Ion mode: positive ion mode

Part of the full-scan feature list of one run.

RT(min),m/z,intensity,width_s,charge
6.48,441.047,8.0e3,2,-
6.48,477.777,6.3e3,3,-
6.48,728.927,6.1e3,3,2
6.48,660.530,5.3e3,2,1
6.48,928.522,5.0e3,2,1
6.48,913.530,6.0e4,3,1
6.48,420.288,4.0e4,2,1
6.48,456.219,3.3e4,4,-
6.48,417.236,2.9e4,4,1
6.48,485.264,2.8e4,6,-
6.48,230.638,1.3e4,4,2
6.48,251.152,1.2e4,3,-
6.48,476.747,1.2e4,3,-
6.48,494.217,1.1e4,3,1
6.48,449.784,1.0e4,3,1
6.48,870.486,1.0e4,3,1
6.48,460.498,9.9e3,3,-
6.48,897.554,9.9e3,3,1
6.48,694.890,9.2e3,3,2
6.48,508.285,7.7e3,3,1
6.48,528.363,5.4e3,7,-
6.48,415.190,5.1e3,3,-
6.49,474.227,2.2e4,4,-
6.49,260.658,2.1e4,3,2
6.49,247.630,1.0e4,3,2
6.49,451.211,9.7e3,4,1
6.49,468.255,7.1e3,2,2
6.49,464.769,6.2e3,4,2
6.49,506.276,1.4e4,4,1
6.49,257.601,1.2e4,3,-
6.49,539.240,1.1e4,4,-
6.50,530.325,1.2e4,3,1
6.50,525.302,1.0e4,10,-
6.50,562.243,5.7e3,8,-
6.51,198.941,1.6e4,1,-
6.51,101.950,9.7e3,1,-
6.51,151.035,8.4e3,1,-
6.51,280.096,6.4e3,2,-
6.52,400.304,5.1e3,5,-
6.52,327.290,5.1e3,3,-
